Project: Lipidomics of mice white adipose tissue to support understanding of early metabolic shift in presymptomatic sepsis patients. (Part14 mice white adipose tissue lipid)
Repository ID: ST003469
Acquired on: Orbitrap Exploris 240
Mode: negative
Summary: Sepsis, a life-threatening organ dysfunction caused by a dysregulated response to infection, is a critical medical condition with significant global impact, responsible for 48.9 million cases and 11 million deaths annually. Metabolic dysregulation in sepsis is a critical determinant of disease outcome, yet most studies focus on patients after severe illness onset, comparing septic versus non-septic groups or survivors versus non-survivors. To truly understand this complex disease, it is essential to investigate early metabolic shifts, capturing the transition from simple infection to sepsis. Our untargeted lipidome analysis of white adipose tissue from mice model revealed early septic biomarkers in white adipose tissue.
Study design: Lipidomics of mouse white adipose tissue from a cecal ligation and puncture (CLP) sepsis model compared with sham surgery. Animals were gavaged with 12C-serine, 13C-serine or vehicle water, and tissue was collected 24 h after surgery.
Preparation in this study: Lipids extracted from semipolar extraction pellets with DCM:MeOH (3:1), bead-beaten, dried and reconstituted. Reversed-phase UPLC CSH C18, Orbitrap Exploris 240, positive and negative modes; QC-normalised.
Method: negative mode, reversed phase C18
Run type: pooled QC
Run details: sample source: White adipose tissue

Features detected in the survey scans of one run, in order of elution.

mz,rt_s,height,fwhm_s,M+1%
852.575,455,3.1e6,12,56
952.050,455,1.5e6,10,80
953.122,455,1.4e6,24,-
788.523,456,2.4e6,9,-
203.087,456,1.3e6,14,-
853.134,456,5.9e5,10,-
1000.089,456,5.5e5,8,65
790.530,456,5.0e5,9,-
656.068,456,3.8e5,7,-
744.209,457,1.3e6,8,71
963.084,457,1.1e6,6,84
931.107,457,9.2e5,10,-
580.496,457,7.5e5,6,41
945.082,457,5.9e5,9,74
943.022,457,5.6e5,8,-
201.071,457,3.8e5,13,-
962.076,457,9.4e5,8,-
855.133,457,6.0e5,6,63
854.579,457,5.5e5,10,-
674.097,457,3.8e5,9,-
858.187,457,3.5e5,11,-
955.121,458,1.3e6,24,-
203.082,458,5.0e5,13,-
861.548,458,4.6e5,7,60
957.121,458,3.8e5,12,-
810.527,459,1.8e6,10,48
954.122,459,1.1e6,25,-
854.133,459,4.8e5,10,-
877.117,460,6.9e5,8,-
685.150,461,1.2e6,9,58
969.172,461,6.2e5,8,77
1043.174,461,4.5e5,8,-
641.106,461,1.1e6,7,64
879.118,461,7.2e5,7,61
878.122,461,6.6e5,6,-
1000.504,461,5.8e5,10,51
834.565,461,5.3e5,8,53
938.535,461,5.1e5,9,-
639.127,461,3.4e5,5,-
757.191,462,2.3e6,7,69
505.051,462,2.0e6,7,45
932.517,462,9.9e5,9,65
857.119,462,6.2e5,7,70
968.174,462,6.1e5,7,-
373.045,462,3.9e5,8,-
819.549,462,3.8e5,5,-
871.184,463,2.9e6,6,66
870.547,463,1.7e6,10,60
445.084,463,1.6e6,8,37
829.194,463,1.6e6,8,70
900.119,463,1.1e6,7,81
668.067,463,3.9e5,5,-
972.100,463,3.8e5,9,-
828.197,463,3.6e5,7,-
669.065,463,3.6e5,5,-
668.199,463,3.4e5,6,-
887.051,463,1.1e6,8,-
890.090,463,7.6e5,9,80
805.569,463,7.3e5,8,-
792.532,463,6.3e5,10,53
954.098,463,4.6e5,5,-
952.096,464,9.5e5,8,-
916.166,464,6.7e5,8,87
942.068,464,4.9e5,7,82
820.189,464,2.0e6,8,78
847.086,464,7.8e5,8,77
658.482,464,3.4e5,7,-
884.053,465,3.6e6,10,67
882.055,465,3.3e6,10,69
888.050,465,5.2e5,10,48
836.542,466,3.4e5,8,53
206.973,467,2.0e6,18,-
256.955,467,3.3e5,16,-
688.492,468,6.8e5,9,40
977.132,468,4.6e5,9,88
210.950,468,4.3e5,16,-
969.095,468,4.9e5,14,-
219.845,468,3.8e5,14,-
966.103,469,7.6e5,12,79
708.497,470,7.2e5,8,-
862.092,471,2.9e6,9,75
852.063,471,2.6e6,8,65
844.032,471,8.0e5,8,62
842.034,471,6.2e5,7,62
872.119,472,1.2e6,8,67
941.160,472,7.3e5,14,65
815.176,474,1.0e6,10,-
929.131,474,6.7e5,10,89
1007.148,474,1.8e6,12,89
1028.049,474,1.1e6,7,94
896.188,474,8.9e5,7,-
1011.130,474,7.3e5,9,58
1020.017,474,5.9e5,8,81
1018.019,474,4.7e5,8,87
956.148,474,4.6e5,7,61
932.103,475,2.6e6,7,83
922.076,475,2.4e6,7,87
903.155,475,1.2e6,8,84
1038.076,475,1.0e6,7,93
897.187,475,9.5e5,8,-
805.104,476,1.7e6,13,51
898.190,476,1.1e6,9,55
960.052,476,9.1e5,7,73
958.060,476,7.3e5,11,89
896.562,476,6.4e5,10,57
971.082,476,4.0e5,7,56
958.533,478,3.9e5,12,-
786.529,478,1.2e6,10,49
806.495,478,3.5e5,8,49
1051.153,479,3.0e6,5,82
1050.152,479,2.8e6,9,-
764.547,479,3.3e5,4,-
863.163,479,1.5e6,18,-
803.105,480,2.7e6,14,76
877.124,480,1.0e6,9,-
1026.194,480,8.9e5,17,-
1100.132,480,3.9e5,5,-
967.172,481,1.0e6,8,-
1147.093,481,7.3e5,5,-
969.169,481,6.4e5,14,-
715.511,481,4.2e5,5,-
1064.225,481,3.9e5,4,79
1104.136,481,3.5e5,3,-
1086.129,481,3.4e5,5,-
940.168,481,1.1e6,12,-
1027.154,481,8.1e5,10,75
879.125,481,7.2e5,8,46
1104.051,481,3.6e5,4,-
1043.180,482,1.3e6,9,92
954.359,482,1.2e6,3,-
1026.160,482,7.4e5,5,-
1145.095,482,5.4e5,6,-
714.507,483,7.8e5,9,-
242.943,483,4.2e5,22,-
1047.172,483,4.2e5,7,-
952.133,483,3.4e6,6,-
952.072,483,1.1e6,8,-
1068.066,483,9.8e5,11,-
1070.065,483,8.7e5,9,66
995.125,483,8.3e5,11,89
960.226,483,7.5e5,8,-
999.124,483,6.1e5,8,79
1063.228,483,6.0e5,7,-
746.512,483,5.3e5,8,-
1101.133,483,5.1e5,4,-
946.202,484,3.3e6,10,-
317.072,484,1.4e6,8,-
655.158,484,9.2e5,10,-
898.151,484,8.3e5,6,-
1085.128,484,8.2e5,10,-
1090.106,484,8.0e5,9,82
1058.041,484,5.7e5,6,-
1102.052,484,5.0e5,6,-
238.561,484,4.7e5,7,-
952.107,485,3.3e6,8,-
976.233,485,1.4e6,7,-
1005.152,485,9.7e5,8,-
237.813,485,8.8e5,8,-
315.057,485,6.4e5,8,-
1077.110,485,5.8e5,7,-
371.066,485,3.5e5,7,-
508.122,485,2.3e6,9,-
1025.200,485,1.9e6,14,-
729.178,485,1.9e6,10,53
864.164,485,1.5e6,17,81
304.914,485,1.2e6,16,-
1006.153,485,1.1e6,10,-
952.398,485,1.0e6,7,-
238.063,485,8.1e5,8,-
931.224,485,6.5e5,7,79
942.146,485,4.6e5,5,-
1118.138,485,3.9e5,7,-
288.937,485,3.3e5,10,-
952.362,486,3.2e6,8,96
1019.221,486,1.7e6,11,87
581.068,486,1.6e6,8,52
390.095,486,1.2e6,7,-
238.312,486,7.7e5,8,-
985.212,486,7.4e5,8,94
988.211,486,6.2e5,5,-
227.492,486,5.3e5,12,-
1034.154,486,4.6e5,8,-
203.087,487,3.1e6,13,-
938.183,487,1.6e6,5,-
939.171,487,1.6e6,10,-
509.119,487,1.4e6,8,43
937.181,487,1.4e6,6,-
787.164,487,8.9e5,9,63
201.071,487,7.6e5,12,-
1049.118,487,7.2e5,3,-
243.053,487,6.9e5,8,-
311.169,487,6.6e5,15,-
580.071,487,2.7e6,7,-
203.074,487,1.3e6,14,-
731.176,487,9.5e5,10,-
227.495,487,4.9e5,16,-
1069.067,488,7.1e5,10,-
465.112,488,4.6e5,5,-
877.212,489,1.4e6,23,-
973.219,489,6.4e5,10,-
